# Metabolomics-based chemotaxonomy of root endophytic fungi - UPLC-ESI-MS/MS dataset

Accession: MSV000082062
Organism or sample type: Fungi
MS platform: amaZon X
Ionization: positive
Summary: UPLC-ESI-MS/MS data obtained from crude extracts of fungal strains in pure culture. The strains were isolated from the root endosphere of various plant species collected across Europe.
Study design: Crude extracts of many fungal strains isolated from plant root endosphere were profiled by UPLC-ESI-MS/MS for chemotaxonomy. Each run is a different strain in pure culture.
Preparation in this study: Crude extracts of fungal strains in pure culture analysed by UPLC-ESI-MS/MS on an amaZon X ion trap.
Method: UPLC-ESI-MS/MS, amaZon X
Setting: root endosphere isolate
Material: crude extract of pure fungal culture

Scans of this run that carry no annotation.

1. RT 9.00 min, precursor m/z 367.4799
BEGIN PEAKS
349.203 = 999
253.136 = 289
241.166 = 278
223.107 = 201
350.258 = 191
251.164 = 178
293.145 = 173
255.116 = 172
225.118 = 169
291.134 = 156
239.161 = 140
331.215 = 139
235.157 = 135
309.194 = 132
339.150 = 129
259.166 = 129
221.105 = 118
279.145 = 116
295.150 = 115
277.099 = 110
183.116 = 110
249.145 = 108
END PEAKS

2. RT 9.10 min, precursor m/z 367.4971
BEGIN PEAKS
349.210 = 999
241.116 = 313
293.157 = 233
259.135 = 219
235.133 = 219
253.166 = 209
350.225 = 199
239.117 = 179
223.079 = 168
225.136 = 160
255.149 = 160
237.143 = 144
221.128 = 133
251.137 = 133
339.273 = 131
249.123 = 130
331.206 = 130
291.140 = 120
309.203 = 109
311.138 = 107
265.104 = 105
257.149 = 104
END PEAKS

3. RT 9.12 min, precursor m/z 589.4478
BEGIN PEAKS
544.281 = 999
461.313 = 883
572.235 = 816
443.292 = 519
545.304 = 288
573.260 = 265
462.272 = 253
442.334 = 200
444.281 = 135
330.234 = 115
357.257 = 108
325.153 = 105
375.216 = 101
308.115 = 84
546.302 = 74
421.230 = 72
363.165 = 60
571.311 = 52
404.171 = 45
280.101 = 45
555.954 = 41
425.268 = 40
END PEAKS

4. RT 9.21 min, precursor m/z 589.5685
BEGIN PEAKS
544.299 = 999
572.288 = 958
461.259 = 849
443.274 = 572
545.294 = 333
442.293 = 273
573.280 = 262
462.313 = 189
421.165 = 169
325.111 = 165
444.358 = 143
330.171 = 118
357.277 = 108
404.226 = 84
376.209 = 77
308.152 = 75
280.062 = 71
571.034 = 66
528.356 = 59
331.300 = 58
546.270 = 56
561.354 = 52
END PEAKS

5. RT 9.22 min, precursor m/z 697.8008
BEGIN PEAKS
679.334 = 999
680.347 = 492
662.329 = 359
681.326 = 349
663.314 = 250
551.286 = 232
634.338 = 210
652.347 = 203
635.326 = 110
533.310 = 106
552.346 = 76
553.286 = 76
653.365 = 75
569.342 = 70
569.153 = 66
534.320 = 64
664.246 = 61
535.374 = 58
654.393 = 56
293.981 = 49
681.447 = 48
583.162 = 44
END PEAKS

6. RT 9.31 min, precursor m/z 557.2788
BEGIN PEAKS
539.025 = 999
525.027 = 425
526.024 = 372
540.036 = 340
527.007 = 119
541.005 = 74
513.051 = 54
555.286 = 44
END PEAKS

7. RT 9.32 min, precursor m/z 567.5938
BEGIN PEAKS
318.216 = 999
550.225 = 939
526.008 = 861
214.080 = 414
551.287 = 413
319.225 = 349
509.273 = 332
549.274 = 303
553.992 = 278
232.115 = 255
525.349 = 213
354.129 = 183
300.159 = 128
526.951 = 125
548.200 = 108
422.305 = 106
385.201 = 105
353.176 = 104
421.342 = 87
343.181 = 86
365.144 = 79
366.160 = 79
END PEAKS

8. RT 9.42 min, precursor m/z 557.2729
BEGIN PEAKS
539.057 = 999
525.053 = 480
540.004 = 440
526.027 = 432
555.212 = 250
527.018 = 112
540.988 = 105
287.014 = 72
513.138 = 60
524.021 = 54
273.082 = 54
END PEAKS

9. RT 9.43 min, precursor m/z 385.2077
BEGIN PEAKS
368.259 = 999
365.233 = 264
367.273 = 198
311.185 = 163
366.251 = 70
293.164 = 54
END PEAKS

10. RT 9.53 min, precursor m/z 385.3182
BEGIN PEAKS
368.280 = 999
367.224 = 369
365.197 = 100
349.180 = 92
253.169 = 73
241.133 = 70
243.164 = 59
366.222 = 51
350.225 = 43
255.107 = 41
END PEAKS

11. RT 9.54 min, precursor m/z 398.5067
BEGIN PEAKS
381.221 = 999
307.168 = 808
263.127 = 611
380.255 = 532
354.235 = 416
335.102 = 381
353.205 = 360
281.170 = 348
379.217 = 331
197.134 = 330
235.064 = 300
253.176 = 285
225.226 = 250
195.068 = 238
293.106 = 232
336.201 = 231
326.320 = 208
337.186 = 203
155.010 = 202
273.177 = 201
196.084 = 201
183.070 = 175
END PEAKS

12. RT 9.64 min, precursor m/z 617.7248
BEGIN PEAKS
600.320 = 999
261.224 = 669
601.272 = 491
599.319 = 361
602.338 = 290
386.192 = 228
232.027 = 198
471.289 = 191
317.245 = 175
489.297 = 159
335.198 = 144
214.073 = 142
283.026 = 84
233.052 = 81
262.217 = 80
453.254 = 70
336.227 = 69
368.225 = 68
451.186 = 67
388.155 = 67
342.315 = 64
358.253 = 63
END PEAKS

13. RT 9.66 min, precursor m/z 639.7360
BEGIN PEAKS
596.293 = 999
594.260 = 985
622.303 = 969
513.288 = 910
624.295 = 748
511.255 = 673
493.283 = 511
495.271 = 500
623.307 = 444
595.228 = 383
512.321 = 321
494.273 = 311
492.294 = 249
407.136 = 210
382.268 = 183
625.296 = 148
524.288 = 139
349.096 = 125
388.199 = 125
597.255 = 123
621.288 = 102
350.039 = 80
END PEAKS

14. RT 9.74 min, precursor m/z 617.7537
BEGIN PEAKS
600.295 = 999
601.213 = 555
261.228 = 520
232.098 = 480
599.384 = 350
602.293 = 347
317.197 = 214
386.237 = 204
335.220 = 179
529.162 = 144
471.276 = 133
473.332 = 131
262.211 = 128
358.291 = 116
453.324 = 114
283.129 = 110
401.128 = 103
388.280 = 99
377.198 = 95
360.283 = 91
489.293 = 89
214.087 = 83
END PEAKS

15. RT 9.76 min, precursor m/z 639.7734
BEGIN PEAKS
622.266 = 999
621.260 = 976
594.311 = 717
596.282 = 615
511.259 = 555
513.302 = 500
623.247 = 376
624.264 = 375
493.293 = 293
495.349 = 211
595.258 = 182
512.348 = 182
494.310 = 177
407.188 = 142
382.234 = 137
492.323 = 127
409.301 = 105
405.092 = 101
555.269 = 94
350.064 = 88
362.062 = 81
305.048 = 71
END PEAKS

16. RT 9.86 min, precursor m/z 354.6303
BEGIN PEAKS
336.302 = 999
294.284 = 508
337.288 = 219
295.286 = 102
312.356 = 60
335.194 = 47
END PEAKS

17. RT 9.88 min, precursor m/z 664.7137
BEGIN PEAKS
646.302 = 999
553.175 = 907
647.269 = 380
606.285 = 286
551.263 = 205
648.333 = 105
607.327 = 81
539.277 = 69
523.232 = 67
645.295 = 61
620.331 = 58
336.163 = 51
338.101 = 51
354.274 = 48
421.122 = 48
654.497 = 45
END PEAKS

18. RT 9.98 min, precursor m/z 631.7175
BEGIN PEAKS
614.272 = 999
275.197 = 325
613.366 = 280
615.269 = 262
331.227 = 238
400.250 = 189
232.046 = 157
276.178 = 133
467.164 = 124
485.262 = 121
332.241 = 114
283.101 = 107
595.282 = 88
349.294 = 87
401.199 = 84
451.093 = 82
597.316 = 75
214.059 = 75
313.240 = 68
468.314 = 67
221.033 = 61
384.273 = 53
END PEAKS

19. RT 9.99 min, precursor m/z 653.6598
BEGIN PEAKS
636.291 = 999
608.281 = 954
525.249 = 522
507.225 = 289
526.340 = 271
609.315 = 270
610.232 = 249
525.427 = 181
405.150 = 172
527.276 = 159
638.265 = 149
508.275 = 142
511.259 = 141
509.274 = 115
506.324 = 109
610.463 = 94
388.114 = 93
637.238 = 78
351.166 = 75
527.418 = 71
566.289 = 67
567.317 = 56
END PEAKS

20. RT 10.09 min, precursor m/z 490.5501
BEGIN PEAKS
472.301 = 999
454.262 = 866
473.279 = 384
455.304 = 307
436.286 = 194
437.263 = 64
456.322 = 56
292.092 = 51
END PEAKS

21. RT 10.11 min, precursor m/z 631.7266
BEGIN PEAKS
614.253 = 999
615.360 = 425
613.240 = 370
275.256 = 341
232.094 = 294
478.297 = 236
331.224 = 215
485.348 = 204
614.408 = 195
400.267 = 192
349.145 = 170
372.306 = 147
261.212 = 140
471.191 = 134
283.177 = 124
597.282 = 120
596.412 = 117
613.455 = 99
402.415 = 98
247.074 = 94
374.245 = 92
467.179 = 89
END PEAKS

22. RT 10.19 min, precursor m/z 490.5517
BEGIN PEAKS
472.302 = 999
454.287 = 812
455.287 = 327
473.256 = 258
436.287 = 187
437.239 = 71
456.290 = 63
292.093 = 57
474.273 = 44
END PEAKS

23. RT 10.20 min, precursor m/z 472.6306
BEGIN PEAKS
454.268 = 999
455.267 = 307
316.143 = 116
456.187 = 48
END PEAKS

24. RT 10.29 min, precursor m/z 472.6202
BEGIN PEAKS
454.300 = 999
455.220 = 275
316.104 = 125
END PEAKS

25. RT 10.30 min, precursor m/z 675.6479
BEGIN PEAKS
657.373 = 999
658.305 = 600
659.321 = 138
232.147 = 124
640.353 = 115
511.305 = 66
639.303 = 47
641.320 = 46
END PEAKS

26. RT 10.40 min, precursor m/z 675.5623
BEGIN PEAKS
657.358 = 999
658.328 = 579
640.311 = 118
639.329 = 76
405.150 = 71
659.349 = 67
303.257 = 63
375.302 = 50
423.132 = 45
511.269 = 44
232.118 = 41
END PEAKS

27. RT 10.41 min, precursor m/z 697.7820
BEGIN PEAKS
433.128 = 999
680.308 = 527
435.147 = 501
652.338 = 491
569.298 = 481
551.312 = 330
653.281 = 256
679.295 = 225
553.324 = 189
571.328 = 178
570.281 = 177
324.072 = 167
681.341 = 152
552.396 = 145
654.332 = 145
634.311 = 130
583.222 = 124
434.115 = 122
396.266 = 100
682.377 = 97
582.323 = 96
528.331 = 94
END PEAKS

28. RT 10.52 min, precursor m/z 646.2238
BEGIN PEAKS
628.297 = 999
627.304 = 823
535.218 = 693
644.267 = 645
232.097 = 412
289.218 = 369
629.315 = 352
322.181 = 307
414.350 = 243
499.293 = 159
345.275 = 154
340.106 = 147
435.166 = 133
214.048 = 133
396.318 = 132
610.299 = 118
500.335 = 111
481.327 = 108
363.293 = 100
218.134 = 98
630.355 = 93
415.293 = 92
END PEAKS

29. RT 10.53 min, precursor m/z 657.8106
BEGIN PEAKS
640.389 = 999
639.324 = 753
638.334 = 606
612.264 = 428
232.121 = 424
641.342 = 389
426.246 = 303
511.273 = 282
301.230 = 258
543.159 = 233
584.224 = 192
527.351 = 188
513.256 = 176
528.326 = 173
428.213 = 172
427.226 = 161
443.241 = 148
639.957 = 136
493.291 = 134
623.362 = 131
399.327 = 129
214.064 = 127
END PEAKS

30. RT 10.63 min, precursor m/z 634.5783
BEGIN PEAKS
521.246 = 999
336.132 = 953
549.258 = 518
308.135 = 353
421.193 = 297
522.234 = 206
449.223 = 181
337.139 = 142
218.078 = 103
550.301 = 101
422.219 = 86
309.116 = 78
354.136 = 67
END PEAKS

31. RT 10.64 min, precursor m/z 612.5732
BEGIN PEAKS
196.108 = 999
214.114 = 552
499.245 = 389
399.155 = 250
584.302 = 244
186.077 = 225
500.210 = 125
197.134 = 102
427.232 = 84
215.110 = 73
585.289 = 67
346.254 = 49
445.216 = 44
END PEAKS

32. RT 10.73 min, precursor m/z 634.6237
BEGIN PEAKS
521.243 = 999
308.094 = 450
336.141 = 341
522.248 = 207
421.198 = 198
218.093 = 144
549.223 = 127
449.219 = 114
309.109 = 86
236.065 = 63
422.207 = 60
354.125 = 55
523.232 = 55
450.193 = 41
326.099 = 40
END PEAKS

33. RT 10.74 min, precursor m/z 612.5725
BEGIN PEAKS
196.113 = 999
499.183 = 399
214.120 = 274
399.161 = 247
584.332 = 150
186.044 = 140
187.104 = 120
500.231 = 118
593.168 = 95
168.085 = 88
427.211 = 80
215.014 = 73
595.288 = 68
559.022 = 67
314.139 = 58
541.459 = 52
585.153 = 51
539.022 = 50
566.274 = 48
208.959 = 46
479.897 = 46
197.046 = 42
END PEAKS

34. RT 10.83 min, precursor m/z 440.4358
BEGIN PEAKS
422.230 = 999
423.234 = 296
216.000 = 159
272.068 = 67
284.138 = 58
424.310 = 45
286.095 = 44
241.999 = 43
END PEAKS

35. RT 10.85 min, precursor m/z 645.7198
BEGIN PEAKS
628.310 = 999
627.290 = 511
303.211 = 435
232.056 = 396
363.154 = 392
630.314 = 356
327.223 = 328
213.998 = 281
416.333 = 262
629.243 = 246
283.117 = 204
289.147 = 195
501.346 = 190
370.271 = 176
535.207 = 172
499.305 = 166
463.176 = 160
610.335 = 159
345.297 = 145
611.279 = 129
345.090 = 120
214.982 = 118
END PEAKS

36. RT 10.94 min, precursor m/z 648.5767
BEGIN PEAKS
535.221 = 999
463.216 = 738
435.209 = 476
336.116 = 397
549.266 = 290
322.156 = 273
536.256 = 263
464.177 = 147
218.079 = 145
436.225 = 145
563.250 = 94
308.122 = 88
449.215 = 87
521.264 = 82
250.019 = 77
363.151 = 69
340.148 = 66
354.146 = 64
337.125 = 64
550.240 = 62
350.146 = 59
620.265 = 56
END PEAKS

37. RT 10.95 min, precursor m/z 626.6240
BEGIN PEAKS
214.072 = 999
196.101 = 900
513.263 = 673
598.272 = 503
413.215 = 480
210.158 = 315
385.235 = 220
599.300 = 166
197.137 = 158
427.197 = 149
186.120 = 136
314.133 = 134
228.080 = 125
514.224 = 112
215.160 = 90
499.277 = 90
211.114 = 86
200.054 = 79
232.074 = 71
300.084 = 71
182.094 = 69
485.242 = 64
END PEAKS

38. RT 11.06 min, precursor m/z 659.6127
BEGIN PEAKS
642.316 = 999
641.336 = 675
643.308 = 387
303.266 = 355
377.308 = 229
428.263 = 226
495.296 = 214
232.113 = 185
359.304 = 178
336.030 = 176
513.217 = 145
214.051 = 134
283.073 = 134
429.213 = 128
530.304 = 123
549.235 = 116
451.167 = 112
624.310 = 98
376.393 = 79
304.188 = 74
487.449 = 65
378.412 = 64
END PEAKS

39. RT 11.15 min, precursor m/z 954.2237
BEGIN PEAKS
640.300 = 999
641.253 = 237
527.261 = 120
427.237 = 87
END PEAKS

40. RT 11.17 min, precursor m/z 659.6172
BEGIN PEAKS
642.331 = 999
641.312 = 738
336.139 = 572
549.242 = 311
303.228 = 310
643.278 = 242
232.127 = 241
428.284 = 235
513.341 = 168
449.301 = 154
354.151 = 147
359.208 = 134
644.275 = 106
214.053 = 101
218.100 = 90
495.346 = 83
400.296 = 76
377.190 = 70
429.335 = 69
253.178 = 68
304.296 = 67
283.141 = 61
END PEAKS

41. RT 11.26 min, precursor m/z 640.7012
BEGIN PEAKS
196.104 = 999
527.245 = 378
214.085 = 374
427.211 = 245
528.277 = 148
612.283 = 126
197.135 = 72
428.208 = 69
185.997 = 50
END PEAKS

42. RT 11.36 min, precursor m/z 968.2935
BEGIN PEAKS
654.332 = 999
655.301 = 292
541.266 = 110
527.292 = 75
441.276 = 70
626.414 = 55
END PEAKS

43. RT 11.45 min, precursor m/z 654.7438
BEGIN PEAKS
196.084 = 999
210.132 = 916
214.103 = 610
228.102 = 404
427.192 = 331
441.239 = 278
527.255 = 250
541.195 = 230
211.094 = 210
626.383 = 135
542.262 = 134
197.041 = 131
314.165 = 121
215.145 = 102
186.049 = 85
200.108 = 84
528.229 = 60
459.273 = 55
442.212 = 54
414.154 = 49
625.810 = 48
428.253 = 44
END PEAKS

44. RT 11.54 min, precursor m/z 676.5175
BEGIN PEAKS
336.141 = 999
563.282 = 933
350.175 = 610
549.233 = 417
564.280 = 291
463.203 = 256
337.105 = 187
449.242 = 175
218.113 = 149
351.157 = 122
550.211 = 99
354.201 = 96
464.254 = 95
565.217 = 70
232.121 = 57
368.155 = 42
END PEAKS

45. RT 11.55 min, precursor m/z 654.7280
BEGIN PEAKS
210.134 = 999
196.113 = 873
214.084 = 532
541.272 = 454
228.098 = 283
441.239 = 268
527.247 = 233
427.253 = 127
211.156 = 110
626.182 = 106
626.373 = 93
542.268 = 93
197.090 = 93
528.259 = 85
314.164 = 51
627.326 = 45
459.177 = 44
428.278 = 41
END PEAKS

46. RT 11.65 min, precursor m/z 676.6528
BEGIN PEAKS
563.253 = 999
336.140 = 979
350.135 = 507
549.253 = 498
463.242 = 293
564.257 = 238
337.164 = 218
218.098 = 147
464.291 = 105
354.159 = 93
449.206 = 92
550.216 = 91
232.103 = 64
351.234 = 61
565.292 = 52
368.117 = 50
236.040 = 41
352.148 = 41
END PEAKS

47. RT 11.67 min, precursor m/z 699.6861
BEGIN PEAKS
654.324 = 999
655.265 = 197
210.107 = 100
196.087 = 63
441.264 = 51
656.370 = 44
214.138 = 41
END PEAKS

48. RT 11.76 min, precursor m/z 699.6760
BEGIN PEAKS
654.326 = 999
655.290 = 257
210.112 = 115
214.104 = 54
196.065 = 49
END PEAKS

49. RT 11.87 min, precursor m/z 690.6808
BEGIN PEAKS
350.138 = 999
563.256 = 967
577.272 = 579
336.113 = 489
463.251 = 320
564.245 = 305
232.117 = 254
351.139 = 181
477.198 = 155
368.208 = 142
218.134 = 97
578.219 = 86
337.092 = 84
250.091 = 70
352.144 = 41
END PEAKS

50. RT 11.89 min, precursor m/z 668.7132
BEGIN PEAKS
210.125 = 999
228.089 = 292
541.256 = 281
441.255 = 182
196.085 = 144
211.123 = 124
214.136 = 119
640.424 = 96
455.235 = 80
200.168 = 65
555.377 = 46
542.295 = 46
END PEAKS

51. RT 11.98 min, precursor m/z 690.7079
BEGIN PEAKS
350.162 = 999
563.272 = 900
336.131 = 432
577.242 = 426
463.239 = 239
564.255 = 196
232.103 = 177
477.281 = 174
351.147 = 140
578.254 = 118
368.195 = 105
337.166 = 102
218.116 = 65
464.277 = 62
250.120 = 49
354.165 = 41
END PEAKS

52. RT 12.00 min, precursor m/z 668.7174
BEGIN PEAKS
210.147 = 999
228.106 = 327
541.277 = 303
214.078 = 230
555.259 = 209
196.109 = 198
211.127 = 150
441.294 = 100
328.167 = 87
640.399 = 86
542.270 = 65
455.238 = 63
556.237 = 48
END PEAKS

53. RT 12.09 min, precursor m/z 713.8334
BEGIN PEAKS
668.339 = 999
669.324 = 344
210.117 = 171
228.095 = 68
541.315 = 65
211.110 = 44
END PEAKS

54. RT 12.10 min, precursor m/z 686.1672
BEGIN PEAKS
668.372 = 999
669.324 = 429
670.334 = 48
END PEAKS

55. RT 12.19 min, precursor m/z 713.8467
BEGIN PEAKS
668.349 = 999
669.326 = 215
210.126 = 135
541.278 = 42
228.106 = 41
END PEAKS

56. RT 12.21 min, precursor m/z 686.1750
BEGIN PEAKS
668.362 = 999
669.316 = 414
670.397 = 74
END PEAKS

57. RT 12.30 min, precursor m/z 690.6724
BEGIN PEAKS
350.159 = 999
563.286 = 861
577.257 = 451
336.139 = 412
463.247 = 198
564.310 = 192
232.113 = 149
351.159 = 143
477.266 = 113
578.263 = 110
368.155 = 80
218.124 = 66
464.265 = 57
337.172 = 48
END PEAKS

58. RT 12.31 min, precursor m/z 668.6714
BEGIN PEAKS
210.134 = 999
228.093 = 238
541.292 = 237
555.313 = 164
441.213 = 153
196.106 = 146
455.250 = 117
214.161 = 107
542.266 = 89
640.354 = 80
211.088 = 74
641.335 = 53
442.238 = 42
414.212 = 41
229.116 = 40
END PEAKS

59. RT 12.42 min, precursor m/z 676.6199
BEGIN PEAKS
563.261 = 999
336.157 = 944
668.359 = 862
549.278 = 519
350.180 = 509
463.224 = 326
564.267 = 242
669.360 = 200
449.215 = 157
337.123 = 138
550.223 = 123
351.136 = 112
232.079 = 93
218.120 = 93
354.147 = 91
464.220 = 54
368.214 = 52
355.207 = 45
565.171 = 45
657.376 = 42
END PEAKS

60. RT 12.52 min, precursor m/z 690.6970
BEGIN PEAKS
350.171 = 999
563.292 = 971
577.245 = 565
336.123 = 540
463.236 = 248
564.289 = 245
578.244 = 182
351.173 = 181
232.117 = 176
337.106 = 128
477.246 = 101
368.172 = 86
354.142 = 70
218.082 = 64
464.239 = 56
250.038 = 42
646.398 = 41
END PEAKS
